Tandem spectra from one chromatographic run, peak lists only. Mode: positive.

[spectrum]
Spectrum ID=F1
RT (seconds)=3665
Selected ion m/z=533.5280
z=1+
109.101:999
123.117:950
113.060:868
137.132:790
151.148:651
95.085:639
533.523:527
155.106:504
97.101:413
111.117:329
137.096:322
127.075:315
165.163:298
179.143:277
141.091:264
123.080:257
151.111:238
179.179:234
515.518:233
169.122:229
197.153:224
193.195:197
183.138:196
165.127:180
207.174:175
193.158:174
221.189:171
125.132:165

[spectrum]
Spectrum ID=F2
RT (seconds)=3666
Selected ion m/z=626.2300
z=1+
221.084:999
225.042:875
239.094:633
149.044:590
223.080:405
295.102:351
227.039:349
299.061:296
222.084:288
297.100:278
241.091:252
301.058:242
226.042:226
167.055:195
281.050:184
240.095:174
283.047:143
371.118:132
296.103:130
300.061:127
151.041:123
282.050:79
369.122:78
207.032:78
150.043:77
357.067:68
313.112:61
355.070:60

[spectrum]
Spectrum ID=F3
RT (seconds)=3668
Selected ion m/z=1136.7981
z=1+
1119.038:999
1079.000:787
1076.900:587
852.547:528
836.534:470
310.375:464
1078.059:459
1127.955:428
483.552:413
646.254:411
934.846:381
526.510:378
624.543:367
1081.158:366
1120.186:365
502.419:365
884.174:357
1101.362:355
964.815:344
554.881:322
861.477:302
729.521:302
796.947:297
575.288:296
554.276:296
1093.976:292
337.280:288
1019.128:286

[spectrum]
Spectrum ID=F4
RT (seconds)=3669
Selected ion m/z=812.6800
627.639:999
184.183:807
753.590:713
794.841:430
671.792:391
605.742:166
629.679:146
208.086:140
724.992:92
754.862:83
725.860:81
795.821:73
526.500:56
532.403:45
784.122:40
792.826:34
456.433:32
777.671:28
504.778:27
632.780:27
411.272:25
714.876:25
670.717:23
338.403:21
607.956:21

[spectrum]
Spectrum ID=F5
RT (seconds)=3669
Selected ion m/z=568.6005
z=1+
267.313:999
550.740:936
549.755:243
269.288:171
551.646:166
522.689:131
345.341:115
272.341:107
312.356:101
283.317:84
508.507:82
311.369:77
532.773:75
240.299:51
506.795:48
512.492:40

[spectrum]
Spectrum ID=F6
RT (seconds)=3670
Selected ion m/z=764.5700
184.013:999
579.619:338
185.007:269
623.625:223
746.780:167
255.207:156
491.437:146
378.336:126
256.191:103
467.431:102
747.824:84
186.051:80
745.926:78
322.351:62
578.680:60
387.381:58
283.259:47
575.581:44
311.356:38
728.767:31
312.307:29
677.622:27
640.746:26
706.804:25
663.746:24
704.730:24
284.308:24
465.440:23

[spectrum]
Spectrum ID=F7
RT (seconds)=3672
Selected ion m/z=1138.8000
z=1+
1138.814:999
1120.999:600
1095.067:297
551.420:253
976.612:214
765.668:195
923.196:174
665.840:173
1103.194:169
389.447:166
533.850:157
411.086:156
498.486:156
445.427:155
1027.688:146
825.819:143
1107.208:141
749.762:132
678.791:128
460.419:128
415.393:119
918.051:118
810.770:118
861.846:117
571.785:113
806.849:112
814.795:107
1079.337:102

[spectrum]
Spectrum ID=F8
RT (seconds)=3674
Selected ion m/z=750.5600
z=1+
184.073:999
185.077:248
186.078:103
626.584:75
146.981:70
125.000:58

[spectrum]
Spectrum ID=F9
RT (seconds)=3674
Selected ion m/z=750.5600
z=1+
626.685:999
184.036:792
185.021:190
364.310:134
732.739:124
390.324:91
609.661:60
387.373:51
392.405:44
186.050:44
361.386:31
627.455:29
677.725:24
731.803:24
733.755:23

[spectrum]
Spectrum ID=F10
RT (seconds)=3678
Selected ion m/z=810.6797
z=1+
752.660:999
184.017:273
793.784:171
751.769:139
628.703:104
626.693:34
753.626:28
185.069:28
794.618:27

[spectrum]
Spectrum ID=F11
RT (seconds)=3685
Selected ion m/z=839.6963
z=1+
184.095:999
821.796:347
654.678:109
780.737:90
779.712:70
792.678:47
698.760:43
699.791:42
762.651:40
726.980:37
700.791:29
185.047:23
727.890:20

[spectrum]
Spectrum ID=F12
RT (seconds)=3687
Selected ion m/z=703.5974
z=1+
685.720:999
184.031:992
364.293:452
365.251:450
684.867:249
647.553:219
686.653:174
340.357:131
643.709:106
667.820:96
339.294:88
645.014:80
645.789:66
671.806:63
392.361:55
391.319:41
562.642:40
503.376:37
657.668:37
390.410:36
591.495:34
393.421:31
363.360:30
587.760:29
668.733:27
283.278:26
561.376:26
504.202:26

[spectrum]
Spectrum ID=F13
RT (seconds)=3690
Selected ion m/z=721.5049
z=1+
184.035:999
703.735:390
702.748:290
580.627:231
579.734:157
704.605:130
685.676:129
663.769:115
185.043:78
606.770:76
686.866:61
661.717:59
365.410:59
665.636:57
689.718:50
662.861:47
660.818:41
658.754:37
435.494:36
623.655:33
688.082:33
674.915:31
465.473:29
688.828:27
394.353:26
657.663:25
533.729:24
646.752:24

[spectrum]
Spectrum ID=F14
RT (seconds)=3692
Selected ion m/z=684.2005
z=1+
359.027:999
355.069:635
341.017:566
429.088:347
221.084:326
225.042:299
149.044:284
239.094:236
285.009:202
299.061:180
281.050:113
400.984:107
311.294:99
297.278:92
167.055:87
403.202:76
298.281:71
312.297:69
475.002:60
418.995:60
223.063:57
552.608:48
459.264:41
415.035:32
627.450:28
295.103:28
266.997:26
483.302:26

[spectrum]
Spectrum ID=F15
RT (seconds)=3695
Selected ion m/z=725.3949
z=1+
351.416:999
708.311:445
333.401:256
340.042:226
706.977:28

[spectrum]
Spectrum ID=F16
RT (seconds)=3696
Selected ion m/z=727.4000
351.354:999
710.323:806
352.356:670
709.163:632
353.360:553
339.976:277
333.325:238
334.364:212
342.015:206
335.376:127
341.071:123
707.686:62
670.635:57
667.715:38
669.729:37
596.855:35
668.599:28
609.748:24
277.207:23
671.597:23
711.026:22

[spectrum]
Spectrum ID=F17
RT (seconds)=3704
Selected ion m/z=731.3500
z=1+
392.325:999
712.698:334
339.307:211
184.075:86
713.667:68
393.109:68
364.255:21

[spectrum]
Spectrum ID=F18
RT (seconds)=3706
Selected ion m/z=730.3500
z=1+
339.288:999
184.073:186
730.349:185
392.291:165
294.314:55
95.085:32
265.252:32
109.101:31
97.101:30
135.117:27
121.101:24

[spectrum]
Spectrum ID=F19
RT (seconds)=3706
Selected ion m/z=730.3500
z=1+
392.300:999
339.284:217
712.664:183
711.879:70
589.654:32
353.376:31
184.016:22
393.225:22
352.406:21
713.706:21

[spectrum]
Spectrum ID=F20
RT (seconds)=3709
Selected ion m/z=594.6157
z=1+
576.758:999
577.723:251
310.378:122
338.382:78
575.905:48

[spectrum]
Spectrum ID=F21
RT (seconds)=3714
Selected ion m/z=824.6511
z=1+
683.694:999
184.030:755
765.685:324
764.823:95
806.847:37
641.670:28

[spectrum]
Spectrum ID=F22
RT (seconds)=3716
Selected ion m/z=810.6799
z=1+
184.073:999
146.981:157
627.592:131
810.671:102
627.522:78
605.548:56
751.594:49
124.999:23
626.583:21

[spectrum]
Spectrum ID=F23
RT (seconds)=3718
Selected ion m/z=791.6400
606.655:999
184.065:762
185.041:182
605.691:124
773.780:94
186.058:67
650.676:39
667.781:32
607.558:22

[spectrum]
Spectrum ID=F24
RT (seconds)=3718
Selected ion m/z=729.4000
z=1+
711.725:999
710.788:529
712.514:500
352.348:483
353.370:407
390.448:288
391.333:160
335.392:129
612.700:104
670.702:95
671.729:93
669.645:86
392.334:85
343.056:80
339.324:79
342.100:77
297.353:75
597.733:72
309.363:70
455.480:64
673.763:57
693.802:47
697.849:46
551.637:44
184.174:42
713.296:42
491.353:41
672.807:41

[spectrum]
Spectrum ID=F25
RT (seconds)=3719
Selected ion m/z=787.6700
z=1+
184.050:999
625.743:249
769.751:210
624.702:43

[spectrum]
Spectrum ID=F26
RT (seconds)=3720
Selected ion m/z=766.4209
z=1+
264.268:999
184.073:454
252.268:129
282.279:110
625.514:74
236.236:67
588.606:32
146.981:29
95.085:28
339.286:27
164.007:27
185.076:26
109.101:26
340.358:24
641.596:22
642.595:21
604.602:20

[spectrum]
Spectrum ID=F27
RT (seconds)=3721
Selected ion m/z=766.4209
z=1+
586.675:999
625.606:615
264.235:508
604.687:260
749.631:242
748.880:182
723.562:182
641.637:170
588.698:165
184.070:88
707.661:83
642.661:78
747.861:55
378.371:54
574.546:52
406.372:47
603.794:41
389.372:39
709.661:32
367.421:31
579.712:31
668.630:27
467.476:27
587.565:25
585.686:24
710.690:24
340.387:24
236.228:23

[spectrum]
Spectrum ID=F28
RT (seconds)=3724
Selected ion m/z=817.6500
184.047:999
185.045:157
799.794:106
632.724:45
186.071:37

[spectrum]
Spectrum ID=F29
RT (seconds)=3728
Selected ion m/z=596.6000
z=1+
578.714:999
579.500:44

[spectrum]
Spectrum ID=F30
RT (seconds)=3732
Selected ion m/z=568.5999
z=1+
549.714:999
550.708:752
300.366:362
313.374:265
268.313:265
267.313:249
551.678:179
296.369:168
512.403:91
299.329:75
532.694:72
298.361:68
269.277:47

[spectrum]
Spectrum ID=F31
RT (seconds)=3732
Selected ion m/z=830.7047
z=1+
184.073:999
185.076:204
186.077:107
164.008:61
120.966:52
787.560:47
125.000:35
689.579:29
307.298:21

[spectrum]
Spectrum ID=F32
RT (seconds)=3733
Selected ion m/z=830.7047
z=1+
668.781:999
787.674:289
812.838:183
184.089:143
771.697:123
689.845:78
185.084:40
707.830:35
645.801:31
770.881:31
813.834:30
414.419:23
743.659:22
186.133:21
650.829:21

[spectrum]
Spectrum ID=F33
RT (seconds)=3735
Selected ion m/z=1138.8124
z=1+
1121.076:999
652.712:891
1079.073:651
536.496:554
812.112:538
881.871:486
714.878:466
892.907:463
1103.046:454
530.527:453
889.132:450
519.606:440
504.443:430
1095.187:418
563.461:382
528.615:370
514.368:359
1109.122:354
1013.065:310
577.465:310
392.444:299
726.721:278
996.821:275
1093.000:267
740.676:264
532.484:263
909.626:249
565.460:241

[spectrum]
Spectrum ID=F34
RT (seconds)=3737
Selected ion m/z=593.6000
327.377:999
310.323:715
575.699:445
576.739:78
328.035:72
310.942:68
574.807:44

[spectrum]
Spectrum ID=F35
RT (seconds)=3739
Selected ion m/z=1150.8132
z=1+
1133.105:999
1134.109:447
1119.165:405
1108.068:388
568.456:265
1092.041:258
811.733:208
983.002:205
504.410:205
1091.096:204
1079.970:201
307.229:186
571.523:180
1038.501:180
525.554:173
1103.779:172
309.339:166
619.506:162
518.251:154
1095.093:138
950.967:132
463.320:131
867.317:129
449.368:122
533.937:122
521.289:114
1010.990:111
534.640:110

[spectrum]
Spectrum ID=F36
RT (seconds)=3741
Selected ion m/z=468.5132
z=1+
451.524:999
212.239:742
300.338:394
268.315:270
314.361:191
408.415:85
156.164:76
329.298:59
433.520:54
366.379:38
301.223:29
432.273:29
283.273:28
184.177:27
225.254:24
370.456:23

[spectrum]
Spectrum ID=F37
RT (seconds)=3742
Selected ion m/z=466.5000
298.323:999
408.498:847
448.514:812
447.531:171
449.430:162
225.218:82
340.265:70
113.145:70
239.287:63
141.131:61
309.349:56
431.520:53
169.195:52
155.152:51
85.111:48
434.672:48
406.493:48
253.296:47
127.138:46
351.330:40
200.250:39
421.508:39
299.304:36
392.456:31
409.343:27
429.508:26
368.451:25
352.402:24

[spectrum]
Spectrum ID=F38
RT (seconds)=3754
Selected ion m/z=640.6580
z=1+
640.662:999
296.331:391
538.555:255
622.658:236
524.540:230
552.571:230
454.461:223
440.446:195
510.524:187
566.587:176
468.477:157
482.493:139
352.393:133
496.509:127
408.456:97
299.318:84
580.602:82
394.440:63
464.520:62
283.263:59
284.294:42
492.551:41
312.325:41
300.290:40
606.654:40
478.535:40
272.258:39
384.383:38

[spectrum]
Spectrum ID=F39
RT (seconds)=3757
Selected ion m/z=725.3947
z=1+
351.331:999
708.233:604
333.350:257
340.014:235
706.842:121
669.680:84
627.712:60
364.388:58
666.699:31
608.802:28
352.331:26
594.789:21

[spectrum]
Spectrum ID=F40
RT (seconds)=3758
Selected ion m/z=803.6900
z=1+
184.081:999
785.813:342
185.069:250
186.062:76
760.774:39
662.797:29
786.591:28
743.683:26
679.771:25

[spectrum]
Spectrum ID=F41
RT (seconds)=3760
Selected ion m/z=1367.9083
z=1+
1350.095:999
1308.312:888
1336.211:571
1349.330:517
1324.690:393
1239.920:377
1310.241:325
1350.797:324
768.353:275
1173.063:251
772.111:243
383.335:238
761.542:221
1098.968:220
948.758:214
778.082:212
1304.911:207
1094.828:201
1359.635:198
1314.431:195
1228.396:192
1325.413:190
791.567:183
1192.016:177
1011.655:174
725.654:173
740.841:168
609.575:168

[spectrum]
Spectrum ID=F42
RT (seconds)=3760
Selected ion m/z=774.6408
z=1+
184.034:999
633.666:698
756.809:76
731.630:41
184.858:38
390.329:30
755.874:29

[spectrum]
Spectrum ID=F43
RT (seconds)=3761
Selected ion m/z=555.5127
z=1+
201.128:999
173.097:277
538.627:227
537.643:198
536.618:83
219.061:70
145.117:68
520.621:66
243.163:42
202.190:39
499.501:32
158.088:24
261.308:23
203.236:22

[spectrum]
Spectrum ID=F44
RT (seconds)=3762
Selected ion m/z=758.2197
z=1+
299.061:999
184.073:774
359.028:719
281.051:644
149.045:616
415.036:530
355.069:428
341.017:382
221.084:374
225.042:320
239.094:237
344.976:183
429.088:176
167.055:170
285.009:140
475.002:63
367.320:58
326.964:51
400.984:44
147.065:42
503.107:41
223.063:37
295.103:29
207.032:26
418.996:24
460.950:22
266.998:21

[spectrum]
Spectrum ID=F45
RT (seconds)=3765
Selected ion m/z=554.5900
201.087:999
537.609:794
536.664:443
173.090:252
519.585:238
535.693:208
479.572:102
501.704:88
219.097:76
145.078:53
255.290:51
311.290:40
499.517:37
286.269:35
158.030:34
538.262:31
518.433:29
270.304:27
498.545:26
203.138:26
309.353:24
478.494:22

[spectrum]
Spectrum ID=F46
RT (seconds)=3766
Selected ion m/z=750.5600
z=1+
184.014:999
626.677:798
364.272:456
732.716:417
390.303:380
184.990:245
387.367:186
731.783:138
392.355:100
609.659:92
185.945:81
361.380:72
478.714:66
733.641:61
518.677:58
565.737:58
690.636:55
652.758:42
359.359:38
649.561:38
694.682:36
718.840:35
707.645:34
365.315:33
625.740:30
587.708:28
366.342:26
588.833:26

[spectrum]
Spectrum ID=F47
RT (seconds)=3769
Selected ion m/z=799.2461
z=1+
184.090:999
659.773:915
741.713:581
781.914:391
782.851:313
757.818:282
740.668:215
756.745:87
739.809:85
755.860:84
184.967:81
547.487:68
742.734:66
670.716:55
658.869:54
638.887:51
516.695:49
749.855:49
676.727:48
713.745:47
667.711:46
370.371:44
672.136:40
712.797:39
431.273:37
446.501:36
764.022:35
653.816:33

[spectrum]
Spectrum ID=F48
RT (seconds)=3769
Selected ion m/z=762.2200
184.073:999
301.058:135
185.076:122
299.061:102
149.044:101
361.025:89
417.033:86
283.047:85
357.066:77
300.061:72
281.050:68
221.084:55
431.085:50
282.050:49
359.029:47
419.032:46
343.014:44
418.034:41
151.041:39
360.028:38
223.080:37
225.043:36
355.068:35
302.059:33
362.026:31
239.094:31
227.039:31
358.066:31

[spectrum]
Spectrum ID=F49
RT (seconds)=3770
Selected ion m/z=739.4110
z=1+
365.382:999
370.425:328
722.514:319
721.900:309
347.395:283
340.033:205
608.775:168
720.796:96
683.608:64
679.668:33
615.662:26
371.083:23
614.694:21

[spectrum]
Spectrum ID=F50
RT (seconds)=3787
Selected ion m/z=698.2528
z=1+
221.084:999
225.042:924
149.044:687
239.094:620
299.061:534
311.294:390
295.102:349
281.050:326
312.297:309
167.055:184
369.121:140
355.069:108
207.031:71
313.113:65
227.021:51
147.065:47
209.011:38
313.300:34
285.009:30
359.027:30

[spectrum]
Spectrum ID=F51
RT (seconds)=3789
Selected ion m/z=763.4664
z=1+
408.483:999
390.446:399
184.061:378
407.465:365
746.951:292
747.581:280
640.729:271
322.042:244
745.895:159
623.626:134
185.061:100
579.699:93
283.091:90
507.211:89
284.046:64
323.046:61
509.194:59
508.239:54
433.114:52
285.046:46
506.179:39
282.020:34
431.210:33
432.194:28
731.749:28
344.046:27
281.205:26
378.410:26

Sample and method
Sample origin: Homo sapiens
Instrument: LTQ Orbitrap Velos
Study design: Lipidomics of primary human lung fibroblasts infected with recombinant MERS coronavirus (icMERS-CoV) or mock-infected, sampled over a 0 to 48 h time course. The design aims to capture host lipid responses to infection.
Run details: material: primary lung fibroblasts; time: 0 h; method: lipidomics LC-MS/MS, HSST3 column, positive mode; treatment: mock infection (control)
Study: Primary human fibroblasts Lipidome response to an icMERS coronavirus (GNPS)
